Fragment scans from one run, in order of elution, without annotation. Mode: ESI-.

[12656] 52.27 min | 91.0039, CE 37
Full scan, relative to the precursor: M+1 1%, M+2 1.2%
m/z;RelativeIntensity
60.7128;534
61.8677;590
72.2889;999

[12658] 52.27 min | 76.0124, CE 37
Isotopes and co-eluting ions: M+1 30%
m/z;RelativeIntensity
70.5744;90
76.0126;999

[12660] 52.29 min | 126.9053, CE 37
m/z;RelativeIntensity
126.9054;999
127.0477;6

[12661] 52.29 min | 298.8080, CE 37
m/z;RelativeIntensity
65.9906;215
126.9054;999
137.8560;169
152.0701;192
153.1280;162
163.0598;170

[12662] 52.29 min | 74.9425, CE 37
m/z;RelativeIntensity
72.9933;999
74.9409;90

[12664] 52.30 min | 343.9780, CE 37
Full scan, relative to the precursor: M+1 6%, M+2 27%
m/z;RelativeIntensity
98.9493;999

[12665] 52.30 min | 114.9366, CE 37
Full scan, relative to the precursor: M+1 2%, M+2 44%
m/z;RelativeIntensity
64.8847;19
70.5190;108
70.5234;124
71.3452;21
85.7812;18
88.1713;19
97.2157;21
107.3313;23
107.8059;18
114.9366;999

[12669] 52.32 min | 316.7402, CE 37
m/z;RelativeIntensity
102.0839;13
111.1059;14
126.9054;183
174.0707;13
263.1013;14
316.7404;999

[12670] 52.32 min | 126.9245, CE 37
m/z;RelativeIntensity
126.9054;999

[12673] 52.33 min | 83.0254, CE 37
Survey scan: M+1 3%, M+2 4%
m/z;RelativeIntensity
71.0201;278
71.9757;37
83.0254;999

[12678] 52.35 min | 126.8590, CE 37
m/z;RelativeIntensity
126.9054;999
127.0489;7

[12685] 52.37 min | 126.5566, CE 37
m/z;RelativeIntensity
126.9054;999

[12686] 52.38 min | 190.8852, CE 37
m/z;RelativeIntensity
155.9391;38
174.8906;421
190.8852;999

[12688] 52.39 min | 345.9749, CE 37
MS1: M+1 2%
m/z;RelativeIntensity
67.0477;103
71.0783;117
100.9466;999
101.8564;114
138.1385;117

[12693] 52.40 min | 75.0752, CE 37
m/z;RelativeIntensity
71.9691;74
72.9934;999

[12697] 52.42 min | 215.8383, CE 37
m/z;RelativeIntensity
126.9054;514
215.8383;999

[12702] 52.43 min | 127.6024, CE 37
m/z;RelativeIntensity
70.8887;986
82.4273;999

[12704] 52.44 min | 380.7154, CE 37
m/z;RelativeIntensity
126.9054;999
380.7157;127

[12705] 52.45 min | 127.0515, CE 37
m/z;RelativeIntensity
126.9054;999
127.0492;10

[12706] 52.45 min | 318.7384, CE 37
m/z;RelativeIntensity
53.0225;39
126.9056;214
318.7386;999

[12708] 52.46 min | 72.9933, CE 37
m/z;RelativeIntensity
52.7064;167
66.2745;159
72.9934;999

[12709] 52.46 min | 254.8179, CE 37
m/z;RelativeIntensity
126.9054;999
254.8182;100

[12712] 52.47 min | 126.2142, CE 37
m/z;RelativeIntensity
63.9796;513
72.3426;752
102.6303;630
126.2149;999

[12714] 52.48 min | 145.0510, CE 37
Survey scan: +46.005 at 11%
m/z;RelativeIntensity
65.1808;890
75.1400;905
93.4509;999
102.7631;971

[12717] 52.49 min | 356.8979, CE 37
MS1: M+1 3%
m/z;RelativeIntensity
126.9053;999

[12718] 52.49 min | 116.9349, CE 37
m/z;RelativeIntensity
73.0297;456
99.9258;93
116.9355;999

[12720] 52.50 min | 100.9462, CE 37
m/z;RelativeIntensity
84.9514;37
100.9463;999

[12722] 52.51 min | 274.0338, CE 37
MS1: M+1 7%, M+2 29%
m/z;RelativeIntensity
55.7482;89
74.3950;87
80.4628;97
95.5771;86
96.7239;90
98.9494;999
151.4581;97
243.5035;95
246.5664;89

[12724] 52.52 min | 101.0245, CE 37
m/z;RelativeIntensity
84.9513;999

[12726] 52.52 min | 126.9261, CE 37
m/z;RelativeIntensity
126.9055;999
127.0499;5

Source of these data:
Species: Mus musculus
Mass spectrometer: Thermo Q Exactive Plus Orbitrap
Material: primary hepatocytes
Treatment: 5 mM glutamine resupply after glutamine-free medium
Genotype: wild type
Time: 60 min after glutamine
Sample: chromatography: Other; HILICpak VT50 2D column (150 mm x 2.0 mm, 5 µm particle size, Shodex, Japan)
Data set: GLS2KO vs WT mouse hepatocytes
Repository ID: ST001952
